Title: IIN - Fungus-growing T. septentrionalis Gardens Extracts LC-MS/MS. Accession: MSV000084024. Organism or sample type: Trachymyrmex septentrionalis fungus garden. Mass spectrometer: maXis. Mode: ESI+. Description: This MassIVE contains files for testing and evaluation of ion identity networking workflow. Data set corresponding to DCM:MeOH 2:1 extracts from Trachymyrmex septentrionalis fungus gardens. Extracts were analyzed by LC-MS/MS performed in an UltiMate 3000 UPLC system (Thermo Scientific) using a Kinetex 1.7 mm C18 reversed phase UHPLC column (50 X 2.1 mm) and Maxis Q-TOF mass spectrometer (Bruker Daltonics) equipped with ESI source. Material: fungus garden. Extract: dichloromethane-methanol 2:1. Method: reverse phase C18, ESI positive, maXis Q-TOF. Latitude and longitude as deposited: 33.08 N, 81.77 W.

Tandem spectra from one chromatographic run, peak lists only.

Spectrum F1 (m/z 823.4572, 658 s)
M/Z  I(rel)
174.9253  20
216.9205  14
218.9096  10
222.9688  11
226.9233  17
268.0500  10
331.1967  8
338.1325  12
377.3343  10
535.7945  12
574.9372  10
590.0311  12
603.4966  11
629.5047  10
635.3952  10
685.4202  14
685.5805  11
686.4149  14
688.5499  10
689.4477  9
691.2844  13
692.1170  16
698.9439  9
714.4877  17
715.4716  9
729.4935  10
730.5069  13
757.5833  10
760.4076  9
769.5631  9
771.3657  12
784.0345  9
820.7025  11
821.5441  11
821.9227  11
823.4586  100

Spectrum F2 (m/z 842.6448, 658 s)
M/Z  I(rel)
180.1319  12
206.0502  11
218.0243  15
219.0715  11
226.9637  9
236.0211  9
237.0993  12
255.0188  8
259.0154  10
281.0927  13
404.2485  9
405.2296  8
582.9383  11
591.3196  11
608.8306  12
629.5751  8
640.0638  8
658.9907  12
679.5447  8
689.5060  8
709.1758  8
715.5623  8
728.4774  23
728.5284  12
730.5369  18
731.5092  9
731.5918  7
769.6475  14
775.0717  14
802.5129  9
802.9680  8
839.7239  8
840.4572  8
840.6269  32
840.6785  25
842.6384  100

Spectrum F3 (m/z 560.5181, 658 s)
M/Z  I(rel)
191.0351  71
203.0298  100
215.0406  81
266.8390  76
282.2643  63
299.0016  65
304.2404  66
310.9132  79
321.1562  85
330.8200  61
333.1357  68
378.2047  42
445.1683  64
461.1248  71
493.1452  50
515.3078  76
515.3366  68
516.3603  66
557.3399  79

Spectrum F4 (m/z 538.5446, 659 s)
M/Z  I(rel)
115.9587  10
163.1452  16
193.0024  15
242.1573  9
274.7986  15
281.2675  9
282.2718  100
283.2719  22
300.2373  15
300.2837  14
310.3053  12
319.9544  10
320.8025  13
353.0896  6
389.2444  12
445.1225  8
469.1790  8
471.3254  6
495.9606  4
497.2516  9
536.8480  9

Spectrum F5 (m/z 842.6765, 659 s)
M/Z  I(rel)
225.0902  28
236.0295  53
242.9449  25
248.8573  23
250.9718  25
262.1672  39
306.8887  33
323.2105  15
330.9587  22
360.9533  22
426.2946  27
471.0150  21
477.3272  16
506.2574  25
537.0554  18
557.4698  16
610.0096  15
616.3792  16
637.8969  9
664.3215  15
675.4229  19
697.4236  14
723.4638  20
727.3248  22
730.4980  12
731.5239  18
732.5206  13
759.6333  10
784.9957  16
798.9468  21
801.5098  16
839.4436  18
840.4055  17
840.6207  100
840.6846  15
840.8809  22

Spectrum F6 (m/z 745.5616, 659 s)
M/Z  I(rel)
101.0689  6
184.0632  9
215.0405  5
303.9644  6
330.1823  5
333.1242  7
341.2756  6
409.2015  7
451.2824  7
463.2648  9
476.0021  10
511.2097  5
521.2971  10
522.2966  5
555.1920  7
555.3617  7
603.4905  6
609.0749  11
622.9026  6
633.4292  47
634.4083  6
634.4580  6
635.3970  9
641.0426  5
660.2586  6
675.1904  5
681.0024  5
681.2658  7
681.5099  6
701.4581  5
738.5618  5
743.0367  11
743.4810  11
743.5817  32
743.6403  7
745.5522  100

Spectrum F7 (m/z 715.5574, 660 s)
M/Z  I(rel)
157.0839  14
167.0699  13
190.9746  11
217.1034  11
226.9531  12
233.1054  10
245.0890  12
255.9785  11
259.0947  15
285.2020  9
306.2792  14
308.9519  12
336.8287  14
344.3280  9
356.0840  9
359.3802  10
365.2786  10
377.3129  12
377.3385  8
433.3076  100
434.2115  12
434.3014  37
435.3229  78
436.3398  10
486.1545  10
500.2491  11
514.9887  19
569.4191  16
575.4592  8
587.5125  14
588.4564  10
631.9934  13
697.5958  11
711.5693  11
713.3035  8
715.5680  30

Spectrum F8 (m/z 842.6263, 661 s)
M/Z  I(rel)
202.0764  6
226.9373  3
236.0108  4
236.0394  5
273.1023  5
303.9292  4
320.1400  9
409.2644  4
415.4346  5
465.3330  4
477.2975  4
491.2276  6
528.3668  3
529.0261  4
551.2087  4
573.1335  4
593.4132  4
624.3872  5
640.0525  5
648.5575  4
656.1826  5
664.2994  7
697.4697  4
729.4434  4
730.5108  6
731.5227  3
732.5629  5
771.5306  4
772.5036  3
774.2350  9
796.0580  4
839.5406  8
840.5320  5
840.6686  12
842.6266  100

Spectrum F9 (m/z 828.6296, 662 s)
M/Z  I(rel)
131.0267  24
159.0500  36
194.1210  30
207.1032  25
207.1456  36
222.1419  37
225.1712  20
230.9762  26
279.1578  21
291.2907  29
294.9417  22
336.1913  24
349.2317  23
350.1911  24
378.1702  22
391.2123  76
391.2536  66
391.2921  100
392.2526  74
392.2834  84
463.2984  26
501.0050  30
556.2296  27
575.4618  41
706.4152  23
716.4368  30
716.5856  25
740.3866  24
745.5629  24
772.5580  19
780.5518  21
795.5294  24
823.4931  19
824.4395  33
825.4297  20
825.4626  21

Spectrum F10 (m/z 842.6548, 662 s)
M/Z  I(rel)
169.9989  41
181.0966  36
226.9256  37
277.9243  29
359.0340  57
380.0996  40
385.0622  45
388.2584  38
418.9094  35
504.1841  59
506.3451  38
507.1981  43
518.0466  28
617.4337  30
618.2995  32
618.4615  35
638.9371  28
661.4921  28
700.5431  39
723.3547  32
730.4579  27
730.5700  27
755.2254  31
767.5541  29
774.5587  33
839.7181  27
840.1340  49
840.4344  29
840.5109  48
840.5569  100
840.6158  27
840.6946  67
841.0254  30

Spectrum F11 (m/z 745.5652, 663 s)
M/Z  I(rel)
109.0943  59
164.0963  42
217.0858  36
306.0239  37
337.3407  41
355.2234  39
359.0262  61
361.9754  39
410.1989  31
414.2963  41
438.2538  33
455.0245  48
461.2058  46
486.9716  54
495.1757  47
506.3482  30
511.1726  100
521.3442  46
521.4169  34
522.2663  64
525.1640  30
611.0356  44
633.4258  99
634.3939  37
634.4484  44
636.4661  29
662.9678  42
675.2610  29
681.0861  36
686.7863  42
698.7046  39
701.3841  39
741.1484  65
742.5140  39
743.4870  29
743.5660  99

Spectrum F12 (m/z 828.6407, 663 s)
M/Z  I(rel)
135.0765  18
158.9577  11
184.1024  12
194.1162  41
207.0602  15
216.9358  14
280.1620  16
301.0823  17
302.1756  14
317.2095  16
322.1796  15
343.2082  18
390.9850  12
391.2720  100
392.2814  28
450.3501  12
466.2941  11
480.3293  11
489.2832  17
503.0757  14
576.3587  16
576.4093  16
576.5020  18
616.9763  11
644.8355  13
717.5154  12
719.4474  13
748.2645  11
763.3961  11
773.4709  11
824.4576  12
824.5090  18
825.4525  15
825.5698  30
826.3488  12
827.0200  13

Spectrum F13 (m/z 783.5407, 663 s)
M/Z  I(rel)
184.0697  61
195.1236  12
207.9924  22
230.9837  15
306.1573  21
326.2209  12
410.9905  11
432.3018  12
433.3087  47
433.3990  30
434.2942  12
434.4639  13
518.3859  18
525.9904  13
539.2885  13
598.4905  12
649.4614  14
663.0144  12
697.5222  13
699.0781  14
715.2935  13
715.5658  100
715.6760  15
716.4753  15
716.5516  55
717.5554  12
717.6124  12
717.9761  12
720.9928  14
722.5898  12
739.3525  14
740.9714  12
751.5302  13
779.4530  13
781.2839  17
781.5491  27

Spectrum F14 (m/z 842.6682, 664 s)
M/Z  I(rel)
217.1213  50
219.0516  31
226.9358  33
277.1750  34
280.2883  45
362.8954  31
400.2649  43
511.1272  50
513.2803  46
570.3013  33
591.4577  35
663.0060  57
698.4218  35
706.5865  65
713.5062  33
720.5656  38
728.4890  61
730.4742  45
730.5309  100
732.5871  34
734.5365  30
752.9907  34
757.0223  43
759.4339  34
777.6663  33
782.7294  59
784.5740  47
817.1990  57
823.3676  34
833.8642  43
839.3661  33
840.5461  32
840.5949  55
840.6245  68
840.7139  37
840.9876  31

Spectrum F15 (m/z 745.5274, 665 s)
M/Z  I(rel)
195.0060  26
214.2279  20
241.0614  31
241.0957  19
352.9597  18
477.2889  31
500.9914  23
515.3600  21
521.3359  43
521.3785  34
522.3132  34
522.3439  23
576.3604  18
603.5269  23
604.5352  21
633.4191  35
633.4655  100
633.5535  43
634.3925  31
635.3780  25
635.4546  44
690.0347  29
704.6483  25
741.5717  26
742.5754  19
743.5017  31
743.6282  26

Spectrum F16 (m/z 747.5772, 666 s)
M/Z  I(rel)
124.0399  12
179.0325  9
242.0562  11
314.0872  8
328.2279  8
391.1708  8
393.2089  11
409.1460  9
458.3080  9
505.2904  10
521.2823  13
522.3988  9
523.2010  9
523.3211  35
524.3047  9
524.3602  12
581.3895  8
627.5721  9
633.4968  18
634.4236  9
634.9095  8
635.3510  13
635.4371  100
635.5093  61
635.5791  17
635.7313  9
636.4039  23
636.4455  27
636.5048  23
666.9557  8
743.6359  9
744.5359  15
745.4882  33
745.5471  46
745.6470  24
745.6949  16

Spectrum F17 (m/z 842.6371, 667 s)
M/Z  I(rel)
187.0605  22
211.1028  36
217.0813  32
226.8412  20
237.0247  38
263.2030  22
297.1250  20
362.9507  28
484.0768  18
494.1924  23
600.3380  43
608.0509  21
616.3699  28
650.4541  28
674.4348  30
709.6596  24
714.0485  19
714.5114  22
717.0800  21
728.4917  28
728.5204  31
730.5330  59
730.6201  35
732.4628  19
734.4915  23
759.4542  24
766.4291  34
773.7548  18
797.7220  24
798.0523  29
804.0273  20
816.3151  47
839.4086  28
839.9901  21
840.6619  100
840.7316  54

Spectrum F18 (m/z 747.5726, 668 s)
M/Z  I(rel)
121.9596  4
172.0278  4
179.0615  3
224.0360  3
242.9361  3
451.2630  3
461.2490  4
515.0037  3
521.3147  3
521.3473  3
523.3207  9
577.4575  3
591.5385  3
632.4575  4
633.3954  8
633.4308  4
633.4897  5
634.3827  3
634.4631  6
635.2122  4
635.3652  5
635.4385  22
636.4363  10
636.4543  11
637.4265  3
638.5092  4
706.9752  3
726.1691  3
743.5846  3
744.4487  4
744.5920  3
744.7431  3
745.1446  3
745.5556  20
746.0349  3
747.5650  100

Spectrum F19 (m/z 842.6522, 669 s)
M/Z  I(rel)
133.0022  55
186.9447  39
199.0114  51
216.1123  67
226.9441  39
230.0936  48
261.1170  75
270.0208  30
284.9255  32
291.1481  50
323.2214  40
433.0036  34
506.2464  43
588.9517  26
591.4754  27
601.5201  28
603.4458  46
621.1458  25
651.4201  46
680.5914  28
705.4516  37
710.5788  40
726.5563  38
728.4641  29
728.4993  30
728.5715  31
777.0696  25
782.7220  33
801.5894  48
801.6342  43
811.6620  25
823.2574  61
823.5451  24
840.5588  42
840.6194  100
840.6814  38

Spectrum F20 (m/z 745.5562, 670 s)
M/Z  I(rel)
129.9921  12
147.0935  9
169.0410  10
175.0036  12
194.0447  15
197.0723  9
226.9382  10
241.0885  12
268.1280  13
347.1919  12
375.0160  10
391.1889  14
409.1844  19
409.2276  9
410.2236  13
411.1699  9
422.1101  15
477.2468  9
477.3416  9
521.3271  55
571.4425  9
575.3015  10
603.4824  12
633.3508  16
633.4709  68
633.5582  14
634.4559  39
635.4548  28
635.4897  33
636.4944  17
701.4523  13
719.5070  9
742.2087  10
743.4963  11
743.5618  17
745.5532  100

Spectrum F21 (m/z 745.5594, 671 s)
M/Z  I(rel)
146.1222  36
169.0853  24
221.0719  35
251.1008  32
252.9807  32
349.3530  30
365.2022  19
409.1462  20
409.1673  18
409.2010  21
412.2079  22
459.3097  23
462.1636  20
463.2114  21
504.2705  26
521.2836  17
521.3500  24
522.2984  31
536.4144  27
608.9883  24
633.4138  100
633.4560  49
633.4972  24
633.5836  27
634.4012  59
634.4775  24
635.3812  33
635.4570  79
636.4017  42
668.9860  19
677.3834  18
701.4761  30
703.0779  24
703.1272  21
742.5452  21
742.8133  18

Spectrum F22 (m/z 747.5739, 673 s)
M/Z  I(rel)
204.9957  3
210.9058  3
243.0679  3
255.0597  2
325.2706  2
409.1785  2
429.0183  2
463.0593  2
477.3246  2
503.2956  4
504.3224  2
521.3104  6
523.3276  2
525.0557  2
584.2955  2
603.5615  3
619.9046  2
633.4291  11
633.5356  3
634.4361  9
634.4834  4
635.3497  2
635.3942  6
635.4396  19
636.3740  3
636.4283  6
636.4678  5
685.5178  2
704.0454  3
744.5273  2
744.5950  2
745.0790  4
745.4097  5
745.4774  2
745.5576  64
747.5790  100

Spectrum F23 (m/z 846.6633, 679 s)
M/Z  I(rel)
106.9735  100
129.9845  51
174.0200  60
203.0866  55
264.0452  24
283.2554  40
349.2179  63
409.1972  54
415.0619  34
479.2983  25
489.1903  68
513.7651  39
531.4120  44
590.3501  43
592.5223  39
593.4945  40
605.4321  50
605.4705  61
606.3484  28
606.4705  58
622.3695  35
677.0269  39
699.4080  24
713.4499  39
714.5809  24
734.4913  40
735.4861  56
783.2834  41
783.6246  36
799.4615  27
803.0135  42
830.9410  37
843.9928  59
844.4817  71
844.6076  61
845.0612  42

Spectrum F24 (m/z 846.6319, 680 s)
M/Z  I(rel)
105.0705  49
164.9190  32
173.0807  43
211.0718  38
226.9505  41
233.0710  41
251.0105  39
297.0815  47
306.0815  28
348.9668  36
394.1225  41
398.3489  35
399.0692  39
425.0301  51
477.3190  47
486.2758  41
521.3227  31
522.9452  65
575.0021  35
575.4975  40
585.4984  55
597.5659  31
604.4744  58
619.4016  30
650.5012  36
689.4744  30
713.4348  47
714.8987  62
734.4564  34
734.5305  100
734.6067  33
735.6030  41
843.6391  33
844.0909  41
844.5766  53
844.6745  78

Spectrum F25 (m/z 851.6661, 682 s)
M/Z  I(rel)
129.9865  7
158.9623  10
191.1253  10
192.0826  8
203.1797  9
216.9295  7
226.9492  8
235.0255  11
236.9012  11
267.0626  11
281.0410  14
288.9300  12
292.0548  7
299.1879  9
311.2793  9
343.2147  8
433.3122  6
472.0732  12
472.3412  8
552.3485  7
576.1492  8
596.4698  7
599.5009  8
647.0735  9
656.9390  9
711.5064  8
714.4575  6
780.1551  9
780.5272  11
819.2140  9
847.6020  7
848.1031  9
848.5533  11
848.6519  8
848.7125  7
851.6550  100

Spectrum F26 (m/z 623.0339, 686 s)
M/Z  I(rel)
124.0057  14
129.9902  17
171.9486  18
231.0552  20
250.9185  14
270.9324  17
274.9620  15
295.0786  21
311.1243  15
325.2534  22
331.9212  14
331.9627  22
333.9923  17
336.9961  17
351.9555  29
354.8944  14
374.0277  25
393.9521  17
393.9862  26
415.9734  16
416.0139  21
416.0511  18
425.0843  19
454.0405  19
455.9797  19
476.0534  15
476.0870  13
478.0258  40
478.9764  14
540.0198  46
540.0792  35
542.0335  19
558.0264  29
558.0968  24
619.4760  17
623.0258  100

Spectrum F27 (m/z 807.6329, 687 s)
M/Z  I(rel)
146.9770  6
184.0801  16
262.0479  13
283.2661  20
295.0648  10
439.0608  6
461.9288  10
503.0540  10
525.9130  4
565.9218  10
566.1345  4
575.5098  10
599.4935  7
621.4603  5
622.4973  7
671.0585  6
675.5676  4
684.4501  8
717.4316  8
737.4167  8
745.5191  8
751.5524  9
759.4776  8
761.5563  10
787.0415  5
804.2789  5
804.6441  9
805.5048  10
805.6310  9
807.6334  100

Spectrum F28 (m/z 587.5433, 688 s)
M/Z  I(rel)
108.0451  76
169.9900  99
177.9888  64
268.9495  100
341.0298  39
410.7903  29
428.2014  85
507.9708  55
523.0219  48
531.6251  25
541.3047  79
542.2155  71
558.0391  56
571.5919  67
582.9364  45

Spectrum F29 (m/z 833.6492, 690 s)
M/Z  I(rel)
190.1079  84
243.0683  59
293.1729  60
387.0449  54
432.0844  31
565.5267  57
600.4896  46
604.9777  76
633.0271  42
681.1379  100
734.2971  47
747.3735  69
797.5715  90
802.5199  52
819.6824  39
832.1215  63

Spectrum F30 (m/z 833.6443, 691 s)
M/Z  I(rel)
140.1096  51
221.2354  47
296.9958  51
338.1895  43
386.1325  100
389.2016  32
525.7661  42
527.8386  23
551.4312  47
571.0187  63
671.8989  56
719.4843  60
769.2731  41
773.5270  65
822.7549  24
830.1752  62
830.5639  27

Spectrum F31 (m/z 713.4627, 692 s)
M/Z  I(rel)
123.1033  83
135.1126  45
161.0771  76
162.1360  72
227.1117  32
253.1189  81
277.1924  91
359.2033  85
368.2984  79
389.2462  37
430.2982  58
469.0791  69
541.4524  35
575.3395  35
575.4943  100
644.5720  35
656.9950  24
662.2717  52
674.3956  34
685.3093  72
694.5137  33
711.1101  47
711.1891  34
711.3323  56

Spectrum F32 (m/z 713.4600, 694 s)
M/Z  I(rel)
105.0726  8
123.1195  3
137.1342  9
187.0748  10
189.1513  15
189.1721  8
207.1013  4
217.1844  10
217.2083  9
221.0771  8
224.0845  5
225.0858  18
225.1686  7
251.1077  12
383.2534  9
385.2122  5
388.2389  7
461.2281  7
496.9923  5
642.3398  3
643.5366  6
660.3577  5
711.1496  8
713.4620  100

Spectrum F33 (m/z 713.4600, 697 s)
M/Z  I(rel)
205.1958  4
207.0949  5
252.2919  3
278.1078  4
317.1725  4
423.4489  2
437.2160  3
452.0144  4
455.0026  3
529.2628  3
534.7479  3
562.4293  4
576.3598  3
576.3947  3
603.2761  6
613.0045  5
638.3073  3
644.3910  3
645.8205  4
697.4338  5
703.2728  4
709.7799  3
711.3060  5
711.4384  3
713.4692  100

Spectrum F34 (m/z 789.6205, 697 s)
M/Z  I(rel)
101.0428  91
183.1299  100
278.9371  62
372.0142  44
373.1135  79
402.3163  79
436.1824  47
446.2848  41
507.2357  32
599.5408  56
620.0826  45
670.6427  28
671.6810  47
684.3079  65
706.5881  37
722.6461  26
723.7252  57
723.9571  34
750.9696  46
756.5724  78
785.5487  74
787.6152  36

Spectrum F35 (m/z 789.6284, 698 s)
M/Z  I(rel)
97.0724  75
101.0749  84
233.1821  58
333.1236  46
635.5102  29
679.4458  45
687.0278  59
691.4282  46
696.3882  52
723.5405  43
731.6798  33
753.3466  35
785.4750  100
786.2035  36
787.0903  30
787.1379  31
788.0425  83

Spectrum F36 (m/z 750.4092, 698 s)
M/Z  I(rel)
118.9484  7
279.0753  7
294.1235  11
402.2009  9
439.2150  8
453.1974  8
495.1842  8
566.0424  10
566.3259  8
579.3720  10
580.3371  8
683.2878  8
691.4585  10
692.4536  12
692.5134  13
693.3621  8
694.4116  8
695.3270  8
703.4452  9
705.4787  12
709.2139  11
709.3267  60
709.4056  100
709.6568  8
709.8553  8
710.3801  42
710.4495  27
711.2468  7
711.3774  58
712.3300  8
712.4080  32
712.5606  9
713.4191  30
713.5189  8
713.5581  12
748.5482  9

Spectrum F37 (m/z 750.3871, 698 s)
M/Z  I(rel)
152.0679  4
191.0258  4
271.1096  3
315.1256  3
440.2253  5
453.2120  5
454.2166  5
466.9891  4
505.1748  5
565.3808  5
579.3621  3
589.5034  4
653.3317  7
658.1048  3
660.2837  3
691.4643  7
691.5369  3
693.3298  6
694.3160  4
694.4675  4
695.3571  3
698.9529  4
705.4955  3
709.2510  5
709.3708  100
709.6383  3
709.7496  4
710.3660  58
710.4596  16
711.3660  61
711.4420  14
712.4057  18
713.3786  6
713.4719  9
747.4467  3
748.1661  3

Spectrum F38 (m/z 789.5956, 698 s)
M/Z  I(rel)
160.0174  100
184.0676  53
459.1442  74
566.3418  34
645.2799  58
709.3545  62
711.3414  48
718.5661  35
722.6252  64
723.2991  62
747.9541  49
783.7267  30

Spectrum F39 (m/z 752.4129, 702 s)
M/Z  I(rel)
146.9792  6
147.1181  5
162.9708  6
190.0818  4
207.0823  5
209.1301  5
229.1121  6
246.1655  5
328.1027  5
370.3504  7
439.1519  6
453.2463  4
562.3719  5
579.3681  8
596.3562  5
653.1414  5
653.2799  5
655.4019  5
685.6771  4
691.4323  5
695.3502  4
705.4496  6
709.3650  100
709.4753  36
710.3818  37
711.2951  16
711.3506  63
711.4529  32
712.3598  22
712.4193  5
712.4814  9
713.4266  18
714.4193  5
714.4467  6
714.5020  7
727.4069  5

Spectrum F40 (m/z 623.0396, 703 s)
M/Z  I(rel)
162.9683  22
167.9683  18
191.9785  23
229.9505  16
229.9742  29
246.9251  18
271.9004  28
287.9488  19
290.9004  20
292.9015  24
294.9651  23
309.9787  16
323.0087  19
332.0131  36
351.9207  19
351.9753  22
393.9388  19
394.0149  16
395.0186  18
411.9251  25
413.9949  32
416.9690  19
455.9718  48
475.9929  27
477.9855  39
478.0273  34
478.9034  20
478.9525  17
479.0257  21
539.9726  100
540.0691  50
540.1428  18
541.0367  26
542.0427  21
557.9812  42
558.0322  72
